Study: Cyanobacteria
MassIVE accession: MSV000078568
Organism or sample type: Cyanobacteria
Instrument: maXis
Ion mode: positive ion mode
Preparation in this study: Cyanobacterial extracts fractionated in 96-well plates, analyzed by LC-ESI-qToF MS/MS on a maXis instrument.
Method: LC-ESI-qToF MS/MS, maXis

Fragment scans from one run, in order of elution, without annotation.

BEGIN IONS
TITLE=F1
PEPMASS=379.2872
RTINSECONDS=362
279.192 91
280.196 22
295.159 34
301.176 17
313.166 22
331.188 8
359.176 7
362.264 19
377.228 9
379.283 100
END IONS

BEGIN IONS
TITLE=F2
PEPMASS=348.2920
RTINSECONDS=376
147.113 78
218.120 76
243.145 82
263.152 100
275.710 87
284.881 86
295.882 81
299.940 78
311.170 76
325.039 79
END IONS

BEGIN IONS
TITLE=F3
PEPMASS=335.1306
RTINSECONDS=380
119.085 78
151.094 72
237.087 83
258.280 100
267.204 81
292.173 75
296.163 72
307.334 80
321.179 77
333.263 77
END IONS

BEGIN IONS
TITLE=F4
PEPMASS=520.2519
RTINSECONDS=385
200.999 70
223.077 60
330.972 60
363.654 65
368.968 66
437.163 65
489.298 69
498.490 100
507.491 63
516.456 63
END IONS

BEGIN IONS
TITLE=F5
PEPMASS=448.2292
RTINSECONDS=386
133.083 2
150.071 2
254.319 2
284.209 2
352.902 2
383.268 2
446.216 2
446.292 3
446.476 2
448.224 100
END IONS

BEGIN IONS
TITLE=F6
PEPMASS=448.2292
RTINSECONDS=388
130.070 1
220.100 1
315.702 1
366.789 1
395.200 1
396.182 1
399.190 1
427.225 1
446.285 2
448.225 100
END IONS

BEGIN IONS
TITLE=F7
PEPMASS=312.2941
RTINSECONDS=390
127.844 7
169.135 7
254.904 8
264.239 7
279.132 8
280.124 7
280.263 100
281.265 18
282.269 12
312.290 19
END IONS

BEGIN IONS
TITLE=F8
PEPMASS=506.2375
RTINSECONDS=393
158.972 8
164.064 7
175.012 7
186.091 7
243.121 8
390.855 8
408.239 7
427.344 8
435.243 7
504.248 100
END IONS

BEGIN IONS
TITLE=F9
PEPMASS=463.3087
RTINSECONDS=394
122.894 5
167.017 5
168.055 6
171.059 6
364.279 7
370.879 5
377.179 7
414.388 5
453.705 5
463.302 100
END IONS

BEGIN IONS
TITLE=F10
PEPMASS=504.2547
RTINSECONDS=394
167.029 34
220.939 29
232.100 37
288.148 32
318.087 28
359.208 29
381.186 48
392.848 31
407.219 34
504.249 100
END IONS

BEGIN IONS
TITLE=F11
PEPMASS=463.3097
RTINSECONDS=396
133.088 2
259.933 2
364.258 2
383.156 3
387.411 2
411.839 2
412.303 2
439.130 2
461.258 3
463.305 100
END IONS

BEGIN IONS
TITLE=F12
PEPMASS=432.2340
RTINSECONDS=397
132.091 2
227.097 2
279.195 2
285.983 2
304.094 3
312.341 2
322.186 2
348.288 2
424.476 2
432.228 100
END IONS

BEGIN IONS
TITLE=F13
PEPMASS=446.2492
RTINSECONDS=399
206.926 6
208.875 5
213.084 7
227.139 6
234.149 6
251.092 6
281.160 6
334.826 6
339.145 6
444.228 100
END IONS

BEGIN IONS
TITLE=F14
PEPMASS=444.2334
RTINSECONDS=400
116.046 4
192.035 4
241.067 4
315.193 5
346.156 5
354.992 4
373.698 4
402.250 5
441.264 7
444.228 100
END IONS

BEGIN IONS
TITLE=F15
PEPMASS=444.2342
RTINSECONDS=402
133.067 7
197.997 6
241.122 6
255.095 6
358.884 8
362.854 7
365.140 6
376.018 7
379.433 6
444.228 100
END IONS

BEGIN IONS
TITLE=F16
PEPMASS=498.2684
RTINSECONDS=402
146.061 17
164.073 31
182.042 12
183.021 14
184.034 12
370.243 12
466.236 100
467.241 33
468.229 49
496.258 16
END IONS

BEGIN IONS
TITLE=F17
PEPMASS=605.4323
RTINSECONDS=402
194.096 100
233.151 94
349.218 92
456.793 81
490.854 79
506.289 98
571.125 79
579.317 85
590.349 83
603.493 89
END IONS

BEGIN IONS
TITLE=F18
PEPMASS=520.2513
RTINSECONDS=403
517.374 1
520.245 100
END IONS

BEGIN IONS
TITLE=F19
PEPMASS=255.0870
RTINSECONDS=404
119.083 7
133.068 6
184.037 11
207.173 12
213.038 53
214.043 7
215.034 10
234.944 8
242.922 7
255.087 100
END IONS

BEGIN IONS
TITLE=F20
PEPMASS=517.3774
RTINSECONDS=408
208.116 7
218.161 8
242.928 6
318.137 8
382.273 8
403.221 7
442.134 7
464.212 7
498.487 7
517.373 100
END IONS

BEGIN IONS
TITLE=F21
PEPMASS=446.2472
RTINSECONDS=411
444.228 71
446.241 100
END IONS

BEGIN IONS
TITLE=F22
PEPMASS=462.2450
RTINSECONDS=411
123.113 67
192.947 66
201.166 75
221.043 72
292.748 78
305.018 69
331.005 69
380.198 66
460.113 66
460.207 100
END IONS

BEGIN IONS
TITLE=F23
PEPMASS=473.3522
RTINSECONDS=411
133.104 66
226.950 82
290.905 84
342.175 81
349.754 66
369.263 77
388.176 79
397.176 66
417.269 100
438.256 69
END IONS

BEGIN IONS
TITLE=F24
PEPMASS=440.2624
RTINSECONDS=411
184.053 19
187.034 13
202.062 25
301.179 12
340.080 14
373.250 19
408.184 12
408.230 100
410.230 40
440.258 36
END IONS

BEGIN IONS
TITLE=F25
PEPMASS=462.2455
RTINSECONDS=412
460.198 1
460.266 1
462.240 100
END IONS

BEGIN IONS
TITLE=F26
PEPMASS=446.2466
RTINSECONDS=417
285.112 2
286.741 2
443.324 3
443.353 3
443.419 2
444.228 53
446.240 100
END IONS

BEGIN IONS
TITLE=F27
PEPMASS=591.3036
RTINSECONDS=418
144.075 62
226.947 58
258.290 64
263.036 58
311.259 81
322.246 65
355.286 100
376.045 59
433.057 70
589.346 99
END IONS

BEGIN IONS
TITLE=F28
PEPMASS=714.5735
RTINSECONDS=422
355.281 100
356.284 25
357.287 5
382.272 12
END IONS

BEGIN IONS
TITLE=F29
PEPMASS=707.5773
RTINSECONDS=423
348.287 40
349.292 9
382.271 100
383.273 26
384.276 7
END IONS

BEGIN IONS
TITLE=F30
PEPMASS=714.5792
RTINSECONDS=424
348.285 10
349.288 6
355.281 100
356.282 19
357.285 5
382.275 14
383.284 5
385.279 4
END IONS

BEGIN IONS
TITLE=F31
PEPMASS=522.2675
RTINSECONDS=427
490.230 1
520.243 3
522.261 100
END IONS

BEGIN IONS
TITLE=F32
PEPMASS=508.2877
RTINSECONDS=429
110.022 6
185.037 6
330.159 6
382.278 7
394.424 6
447.802 6
463.869 6
505.243 9
506.246 21
508.283 100
END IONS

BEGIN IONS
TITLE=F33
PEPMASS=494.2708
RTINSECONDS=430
254.199 2
278.210 2
281.107 1
288.926 2
382.803 2
410.258 2
426.308 1
428.295 2
455.765 2
494.266 100
END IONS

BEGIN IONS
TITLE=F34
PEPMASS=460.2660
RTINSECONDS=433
179.085 6
266.996 6
321.213 6
349.174 8
349.218 6
385.412 6
417.323 7
430.824 7
444.242 6
460.260 100
END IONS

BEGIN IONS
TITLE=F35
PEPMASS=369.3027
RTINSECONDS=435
163.041 4
222.095 5
267.097 4
301.175 7
308.138 6
330.980 4
352.167 4
355.968 5
367.278 12
369.298 100
END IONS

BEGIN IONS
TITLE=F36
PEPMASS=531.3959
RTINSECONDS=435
149.066 92
166.007 81
188.923 100
233.038 83
235.130 83
295.883 94
311.371 81
348.296 87
432.239 83
502.227 91
END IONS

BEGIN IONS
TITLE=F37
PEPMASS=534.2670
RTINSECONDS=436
155.022 65
165.121 75
173.100 68
205.055 65
337.216 78
355.210 69
371.251 74
430.918 63
474.722 71
531.384 100
END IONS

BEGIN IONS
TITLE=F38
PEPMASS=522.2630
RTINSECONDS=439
162.059 5
173.069 4
209.036 5
252.169 4
270.857 4
318.239 5
393.353 4
499.749 4
520.240 100
522.256 60
END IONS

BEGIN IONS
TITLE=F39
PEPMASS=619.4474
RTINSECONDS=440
226.956 85
311.297 67
313.249 64
337.227 67
382.292 100
456.823 75
481.799 61
484.227 71
597.032 64
610.112 61
END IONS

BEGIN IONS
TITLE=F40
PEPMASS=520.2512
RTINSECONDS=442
164.070 3
261.923 3
272.110 3
342.231 3
467.907 4
500.893 3
507.400 3
517.378 6
518.254 5
520.244 100
END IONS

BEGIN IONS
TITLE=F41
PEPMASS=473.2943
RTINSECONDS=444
186.097 3
255.047 2
300.923 3
310.862 3
336.774 3
373.936 3
443.483 3
449.261 3
455.067 3
473.288 100
END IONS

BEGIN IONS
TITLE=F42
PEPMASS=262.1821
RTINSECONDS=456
107.088 78
135.015 80
135.053 100
154.843 72
180.984 73
198.073 84
217.063 77
221.108 72
229.090 72
254.132 83
END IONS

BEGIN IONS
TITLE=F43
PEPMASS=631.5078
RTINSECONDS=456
262.178 100
263.180 29
392.312 36
393.319 15
END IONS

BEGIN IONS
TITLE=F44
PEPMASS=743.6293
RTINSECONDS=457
262.178 8
263.178 7
336.321 5
370.300 6
374.304 100
375.306 30
376.312 19
377.322 10
392.311 11
393.314 6
END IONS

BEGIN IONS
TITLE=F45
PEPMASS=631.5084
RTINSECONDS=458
93.080 5
192.135 7
220.947 6
226.893 5
262.177 100
263.125 15
263.180 19
392.313 50
393.315 15
438.196 6
END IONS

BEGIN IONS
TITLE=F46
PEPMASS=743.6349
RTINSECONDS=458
262.178 13
360.893 7
374.301 100
375.304 19
376.313 14
392.318 14
393.317 9
518.957 7
671.278 8
742.115 8
END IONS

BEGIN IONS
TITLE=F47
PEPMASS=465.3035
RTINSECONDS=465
133.085 12
287.072 13
297.113 21
353.174 15
408.230 49
409.233 43
442.297 13
445.169 12
462.238 18
465.300 100
END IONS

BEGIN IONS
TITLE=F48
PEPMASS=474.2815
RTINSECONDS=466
133.070 1
200.958 1
209.114 1
310.210 1
325.266 1
390.702 1
402.119 1
449.227 1
471.324 2
474.276 100
END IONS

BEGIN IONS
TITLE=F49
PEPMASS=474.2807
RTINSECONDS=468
232.098 1
233.979 1
234.765 1
242.944 1
310.863 1
353.772 1
414.142 1
453.877 1
458.434 1
474.278 100
END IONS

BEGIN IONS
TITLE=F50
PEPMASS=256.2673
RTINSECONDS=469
127.945 5
143.143 5
175.194 5
189.161 5
199.952 5
202.906 5
241.126 5
248.789 5
252.944 5
256.264 100
END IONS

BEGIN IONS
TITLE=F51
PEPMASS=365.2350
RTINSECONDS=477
158.964 29
226.951 19
234.158 12
261.184 12
275.165 29
276.167 12
279.195 17
321.205 34
363.258 12
365.231 100
END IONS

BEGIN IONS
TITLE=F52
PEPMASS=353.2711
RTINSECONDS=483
109.099 62
178.905 68
210.882 61
223.215 80
235.818 66
284.891 62
295.281 72
306.871 61
339.351 76
351.252 100
END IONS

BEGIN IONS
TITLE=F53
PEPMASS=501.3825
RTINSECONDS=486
226.952 100
322.869 24
335.150 27
353.976 26
381.254 26
420.153 26
434.940 27
440.136 25
453.901 27
468.002 24
END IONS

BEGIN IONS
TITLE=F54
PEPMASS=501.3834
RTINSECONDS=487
173.161 8
174.028 8
201.096 8
226.954 8
237.109 8
304.188 7
431.171 7
453.714 8
499.732 8
501.377 100
END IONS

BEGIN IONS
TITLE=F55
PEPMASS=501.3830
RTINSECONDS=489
199.164 6
226.956 21
316.283 7
325.227 6
342.158 6
388.855 6
408.816 6
453.036 6
478.851 6
501.376 100
END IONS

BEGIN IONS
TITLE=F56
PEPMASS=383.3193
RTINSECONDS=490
100.075 56
139.085 67
221.079 61
259.180 70
330.340 100
344.806 73
351.730 55
362.798 58
381.196 56
381.297 60
END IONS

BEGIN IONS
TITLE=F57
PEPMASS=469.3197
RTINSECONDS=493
140.067 4
200.969 4
304.160 5
355.273 4
377.652 4
466.537 17
467.304 23
467.537 8
467.805 5
469.313 100
END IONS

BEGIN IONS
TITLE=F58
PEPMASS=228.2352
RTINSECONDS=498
121.100 8
145.925 15
175.191 8
176.125 8
179.088 8
203.144 8
203.942 8
212.141 8
221.151 8
228.232 100
END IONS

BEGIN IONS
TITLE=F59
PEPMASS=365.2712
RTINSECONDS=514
119.959 10
123.115 10
160.971 10
185.153 11
226.952 15
235.131 100
347.254 19
362.251 12
363.252 14
365.267 71
END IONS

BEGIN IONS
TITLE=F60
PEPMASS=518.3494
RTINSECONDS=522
124.086 13
226.948 11
317.172 12
498.513 11
499.042 11
507.347 11
515.384 50
516.359 16
516.398 27
518.344 100
END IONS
